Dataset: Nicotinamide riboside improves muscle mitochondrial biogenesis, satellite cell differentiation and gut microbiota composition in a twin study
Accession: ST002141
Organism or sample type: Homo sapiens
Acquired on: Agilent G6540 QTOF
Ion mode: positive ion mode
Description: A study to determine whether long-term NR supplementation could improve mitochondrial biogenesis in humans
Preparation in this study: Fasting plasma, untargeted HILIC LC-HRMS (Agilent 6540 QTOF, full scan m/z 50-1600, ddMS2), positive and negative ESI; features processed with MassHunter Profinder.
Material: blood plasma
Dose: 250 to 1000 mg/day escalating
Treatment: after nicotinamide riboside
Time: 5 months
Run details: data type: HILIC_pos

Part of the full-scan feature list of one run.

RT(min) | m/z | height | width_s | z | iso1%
4.90 | 601.943 | 7.9e2 | 2 | - | -
4.90 | 104.052 | 6.4e2 | 4 | - | -
4.90 | 805.912 | 6.1e2 | 3 | - | -
4.90 | 114.065 | 4.8e2 | 5 | - | -
4.90 | 685.436 | 4.6e2 | 16 | - | -
4.90 | 490.868 | 4.4e2 | 8 | - | -
4.90 | 225.131 | 4.1e2 | 9 | - | -
4.91 | 570.457 | 1.4e3 | 119 | - | -
4.91 | 395.353 | 7.7e2 | 12 | - | -
4.91 | 209.138 | 5.4e2 | 6 | - | -
4.91 | 204.124 | 5.1e2 | 6 | - | -
4.91 | 664.369 | 5.1e2 | 2 | - | -
4.91 | 174.124 | 4.9e2 | 14 | - | -
4.92 | 144.102 | 2.3e3 | 5 | - | -
4.92 | 409.372 | 5.9e2 | 14 | - | -
4.92 | 384.348 | 5.7e2 | 4 | - | -
4.92 | 663.448 | 4.2e2 | 7 | - | -
4.93 | 360.323 | 9.0e2 | 15 | - | -
4.93 | 208.133 | 7.8e2 | 2 | - | -
4.93 | 600.466 | 7.2e2 | 13 | - | -
4.94 | 103.955 | 1.7e3 | 14 | - | -
4.94 | 760.821 | 8.7e2 | 10 | - | -
4.94 | 584.472 | 8.6e2 | 23 | - | -
4.94 | 439.382 | 8.6e2 | 20 | - | -
4.94 | 199.130 | 6.1e2 | 7 | - | -
4.95 | 488.872 | 1.2e3 | 10 | - | -
4.95 | 828.809 | 1.0e3 | 10 | - | -
4.95 | 422.882 | 6.1e2 | 7 | - | -
4.95 | 391.336 | 5.5e2 | 5 | - | -
4.95 | 478.843 | 4.7e2 | 7 | - | -
4.95 | 615.485 | 3.9e2 | 13 | - | -
4.96 | 420.884 | 1.2e3 | 10 | - | -
4.96 | 413.267 | 1.0e3 | 15 | - | -
4.96 | 168.124 | 6.5e2 | 6 | - | -
4.96 | 363.311 | 5.3e2 | 6 | - | -
4.96 | 139.049 | 3.9e2 | 16 | - | -
4.96 | 830.807 | 3.8e2 | 11 | - | -
4.97 | 218.920 | 8.4e2 | 5 | - | -
4.97 | 228.195 | 6.4e2 | 4 | - | -
4.97 | 453.398 | 5.9e2 | 25 | - | -
4.97 | 546.833 | 4.2e2 | 5 | - | -
4.98 | 424.364 | 1.4e3 | 52 | - | -
4.98 | 556.860 | 8.8e2 | 12 | - | -
4.98 | 79.989 | 7.9e2 | 9 | - | -
4.98 | 541.450 | 5.7e2 | 13 | - | -
4.98 | 295.210 | 5.6e2 | 4 | - | -
4.98 | 628.499 | 4.9e2 | 34 | - | -
4.98 | 626.846 | 4.3e2 | 7 | - | -
4.98 | 157.171 | 3.8e2 | 4 | - | -
4.99 | 707.491 | 4.8e2 | 14 | - | -
4.99 | 333.300 | 4.3e2 | 10 | - | -
4.99 | 265.961 | 4.3e2 | 6 | - | -
5.00 | 216.923 | 2.3e3 | 11 | - | -
5.00 | 482.405 | 2.2e3 | 106 | 1 | 28
5.00 | 352.897 | 1.0e3 | 10 | - | -
5.00 | 210.161 | 5.2e2 | 17 | - | -
5.00 | 664.457 | 4.4e2 | 13 | - | -
5.01 | 251.183 | 7.0e2 | 17 | - | -
5.01 | 125.032 | 6.6e2 | 15 | - | -
5.01 | 193.142 | 6.4e2 | 17 | - | -
5.01 | 284.911 | 6.4e2 | 9 | - | -
5.01 | 156.112 | 4.2e2 | 15 | - | -
5.01 | 679.512 | 3.9e2 | 24 | - | -
5.01 | 213.142 | 3.8e2 | 6 | - | -
5.03 | 468.389 | 1.4e3 | 42 | - | -
5.03 | 370.956 | 9.7e2 | 2 | - | -
5.03 | 322.287 | 6.8e2 | 3 | - | -
5.03 | 560.964 | 4.8e2 | 4 | - | -
5.03 | 82.944 | 4.6e2 | 7 | - | -
5.04 | 241.155 | 2.2e3 | 21 | 1 | 18
5.04 | 280.988 | 2.0e3 | 4 | - | -
5.04 | 259.007 | 1.6e3 | 4 | - | -
5.04 | 452.394 | 1.3e3 | 101 | - | -
5.04 | 284.295 | 1.1e3 | 19 | - | -
5.04 | 234.982 | 1.1e3 | 4 | - | -
5.04 | 228.197 | 9.5e2 | 10 | - | -
5.04 | 326.993 | 7.0e2 | 4 | - | -
5.04 | 661.004 | 5.3e2 | 2 | - | -
5.04 | 728.991 | 5.0e2 | 2 | - | -
5.04 | 384.349 | 3.8e2 | 7 | - | -
5.05 | 593.020 | 2.3e3 | 2 | 1 | 35
5.05 | 783.030 | 2.2e3 | 2 | - | -
5.05 | 761.050 | 1.9e3 | 2 | 1 | 28
5.05 | 571.037 | 1.4e3 | 2 | - | -
5.05 | 178.087 | 1.4e3 | 3 | - | -
5.05 | 380.338 | 1.1e3 | 20 | - | -
5.05 | 381.027 | 7.4e2 | 2 | - | -
5.05 | 396.039 | 6.2e2 | 2 | - | -
5.05 | 169.036 | 5.8e2 | 3 | - | -
5.05 | 618.383 | 4.2e2 | 2 | - | -
5.06 | 512.415 | 1.3e3 | 94 | - | -
5.06 | 348.974 | 1.1e3 | 4 | - | -
5.06 | 556.442 | 1.1e3 | 13 | - | -
5.06 | 460.967 | 7.1e2 | 3 | - | -
5.06 | 470.996 | 6.5e2 | 2 | - | -
5.06 | 242.224 | 5.6e2 | 4 | - | -
5.06 | 383.388 | 4.9e2 | 4 | - | -
5.06 | 541.451 | 4.4e2 | 10 | - | -
5.06 | 272.957 | 3.8e2 | 2 | - | -
5.07 | 496.420 | 1.4e3 | 50 | - | -
